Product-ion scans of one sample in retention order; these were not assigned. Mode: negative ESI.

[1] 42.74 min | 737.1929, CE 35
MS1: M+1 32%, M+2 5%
No. | m/e | RelativeIntensity
1 | 208.181 | 220
2 | 280.864 | 230
3 | 297.220 | 302
4 | 324.139 | 240
5 | 327.156 | 828
6 | 339.145 | 947
7 | 411.026 | 210
8 | 530.778 | 322
9 | 556.542 | 588
10 | 573.392 | 573
11 | 574.050 | 199
12 | 574.932 | 1000
13 | 575.723 | 283
14 | 587.307 | 234
15 | 616.075 | 422
16 | 620.688 | 179
17 | 629.433 | 331
18 | 639.111 | 208
19 | 643.455 | 208
20 | 645.326 | 562
21 | 700.644 | 246
22 | 719.259 | 897

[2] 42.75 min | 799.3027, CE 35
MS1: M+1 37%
No. | m/e | RelativeIntensity
1 | 299.076 | 31
2 | 325.266 | 86
3 | 595.306 | 54
4 | 619.092 | 35
5 | 621.389 | 37
6 | 623.387 | 473
7 | 625.234 | 79
8 | 637.289 | 1000
9 | 649.077 | 35
10 | 660.988 | 46
11 | 677.350 | 331
12 | 693.404 | 34
13 | 697.092 | 30
14 | 709.482 | 37
15 | 711.243 | 153
16 | 737.399 | 48
17 | 739.428 | 58
18 | 755.373 | 656
19 | 763.429 | 33
20 | 767.295 | 36
21 | 769.188 | 61
22 | 781.198 | 140

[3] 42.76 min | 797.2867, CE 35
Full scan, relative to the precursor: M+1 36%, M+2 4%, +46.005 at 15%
No. | m/e | RelativeIntensity
1 | 267.021 | 436
2 | 268.239 | 386
3 | 269.128 | 985
4 | 310.384 | 260
5 | 311.226 | 368
6 | 340.971 | 484
7 | 443.355 | 176
8 | 463.199 | 250
9 | 487.359 | 205
10 | 539.277 | 175
11 | 545.280 | 363
12 | 593.463 | 272
13 | 617.241 | 275
14 | 621.492 | 1000
15 | 633.526 | 478
16 | 635.109 | 245
17 | 649.126 | 235
18 | 651.477 | 261
19 | 707.259 | 206
20 | 753.284 | 485
21 | 779.343 | 663
22 | 787.711 | 197

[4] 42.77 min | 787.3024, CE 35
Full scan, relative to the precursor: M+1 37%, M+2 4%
No. | m/e | RelativeIntensity
1 | 405.666 | 91
2 | 416.946 | 171
3 | 449.499 | 78
4 | 451.236 | 396
5 | 523.419 | 153
6 | 566.016 | 159
7 | 580.295 | 103
8 | 606.475 | 97
9 | 612.451 | 295
10 | 625.431 | 128
11 | 637.819 | 147
12 | 653.284 | 90
13 | 682.673 | 84
14 | 699.616 | 53
15 | 739.626 | 72
16 | 744.721 | 141
17 | 770.229 | 1000

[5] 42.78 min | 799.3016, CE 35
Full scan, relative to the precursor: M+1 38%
No. | m/e | RelativeIntensity
1 | 325.189 | 86
2 | 429.290 | 41
3 | 455.306 | 59
4 | 473.244 | 58
5 | 482.241 | 46
6 | 515.506 | 51
7 | 525.333 | 39
8 | 576.981 | 67
9 | 595.476 | 62
10 | 619.269 | 120
11 | 623.354 | 485
12 | 635.366 | 76
13 | 637.322 | 923
14 | 657.210 | 42
15 | 672.741 | 49
16 | 677.332 | 498
17 | 709.277 | 143
18 | 711.195 | 121
19 | 737.265 | 203
20 | 755.400 | 1000
21 | 763.241 | 88
22 | 781.314 | 674

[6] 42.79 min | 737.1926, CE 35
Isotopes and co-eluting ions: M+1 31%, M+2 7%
No. | m/e | RelativeIntensity
1 | 277.247 | 101
2 | 309.091 | 232
3 | 327.205 | 399
4 | 339.224 | 217
5 | 399.158 | 132
6 | 505.501 | 102
7 | 519.294 | 122
8 | 543.513 | 180
9 | 559.648 | 120
10 | 561.275 | 391
11 | 573.376 | 261
12 | 574.366 | 1000
13 | 575.469 | 384
14 | 617.163 | 308
15 | 627.573 | 266
16 | 639.313 | 187
17 | 645.443 | 438
18 | 677.440 | 433
19 | 700.492 | 121
20 | 707.292 | 109
21 | 718.976 | 762
22 | 719.657 | 462

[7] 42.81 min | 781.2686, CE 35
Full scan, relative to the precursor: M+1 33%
No. | m/e | RelativeIntensity
1 | 337.112 | 120
2 | 425.000 | 1000
3 | 429.401 | 72
4 | 443.107 | 161
5 | 464.356 | 134
6 | 469.273 | 72
7 | 605.191 | 212
8 | 611.774 | 230
9 | 617.409 | 143
10 | 619.621 | 113
11 | 647.169 | 141
12 | 663.210 | 127
13 | 665.448 | 93
14 | 693.372 | 268
15 | 721.216 | 105
16 | 737.066 | 492
17 | 741.207 | 257
18 | 747.446 | 120
19 | 763.353 | 797

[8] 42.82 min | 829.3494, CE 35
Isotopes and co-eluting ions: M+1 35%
No. | m/e | RelativeIntensity
1 | 283.231 | 85
2 | 298.985 | 207
3 | 300.236 | 146
4 | 325.266 | 403
5 | 341.070 | 94
6 | 502.966 | 101
7 | 581.429 | 121
8 | 623.311 | 73
9 | 635.240 | 148
10 | 649.288 | 201
11 | 653.216 | 218
12 | 667.435 | 285
13 | 671.035 | 161
14 | 707.035 | 88
15 | 739.148 | 1000
16 | 747.481 | 88
17 | 749.428 | 82
18 | 768.919 | 139
19 | 785.153 | 306
20 | 797.369 | 192
21 | 810.225 | 73
22 | 811.292 | 445

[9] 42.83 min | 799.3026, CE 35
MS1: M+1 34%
No. | m/e | RelativeIntensity
1 | 298.972 | 40
2 | 317.274 | 41
3 | 325.231 | 49
4 | 429.032 | 100
5 | 473.240 | 60
6 | 595.081 | 58
7 | 605.395 | 94
8 | 622.482 | 88
9 | 623.344 | 473
10 | 637.188 | 328
11 | 641.286 | 51
12 | 669.531 | 43
13 | 677.343 | 362
14 | 681.833 | 60
15 | 697.491 | 40
16 | 709.363 | 47
17 | 711.449 | 112
18 | 721.224 | 71
19 | 737.444 | 60
20 | 755.421 | 1000
21 | 763.347 | 72
22 | 781.343 | 314

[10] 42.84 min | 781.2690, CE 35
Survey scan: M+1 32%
No. | m/e | RelativeIntensity
1 | 299.137 | 126
2 | 357.375 | 219
3 | 389.172 | 171
4 | 425.242 | 292
5 | 463.139 | 155
6 | 510.981 | 100
7 | 545.415 | 96
8 | 605.185 | 173
9 | 619.215 | 243
10 | 623.209 | 83
11 | 633.191 | 78
12 | 646.525 | 133
13 | 647.142 | 106
14 | 655.211 | 186
15 | 661.385 | 111
16 | 679.548 | 170
17 | 693.584 | 101
18 | 719.463 | 228
19 | 733.258 | 243
20 | 736.918 | 95
21 | 750.933 | 73
22 | 763.214 | 1000

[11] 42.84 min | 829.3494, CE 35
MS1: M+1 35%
No. | m/e | RelativeIntensity
1 | 298.349 | 241
2 | 300.202 | 208
3 | 301.145 | 406
4 | 471.226 | 402
5 | 473.189 | 333
6 | 492.263 | 271
7 | 503.063 | 223
8 | 504.085 | 294
9 | 607.302 | 255
10 | 649.793 | 381
11 | 650.448 | 239
12 | 654.333 | 589
13 | 668.196 | 482
14 | 708.406 | 222
15 | 724.262 | 295
16 | 740.061 | 616
17 | 768.330 | 210
18 | 770.069 | 581
19 | 786.004 | 291
20 | 798.256 | 411
21 | 800.412 | 284
22 | 812.313 | 1000

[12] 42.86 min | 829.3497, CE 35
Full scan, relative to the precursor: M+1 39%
No. | m/e | RelativeIntensity
1 | 299.131 | 151
2 | 300.219 | 138
3 | 313.242 | 115
4 | 325.161 | 644
5 | 473.403 | 69
6 | 503.146 | 66
7 | 581.222 | 452
8 | 594.289 | 89
9 | 617.237 | 66
10 | 649.391 | 130
11 | 653.385 | 149
12 | 667.377 | 121
13 | 671.343 | 78
14 | 679.279 | 73
15 | 707.421 | 99
16 | 738.558 | 149
17 | 739.203 | 1000
18 | 769.174 | 67
19 | 785.264 | 290
20 | 797.234 | 245
21 | 810.637 | 80
22 | 811.381 | 264

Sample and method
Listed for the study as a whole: Petroselinum crispum, blank sample
Instrument: LTQ-FT (Thermo Fisher Scientific)
This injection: tissue: shoot; cultivar: Paramount; treatment: greenhouse grown, 15N labeled; organism: Petroselinum crispum
Dataset: LC-MS analysis of parsley
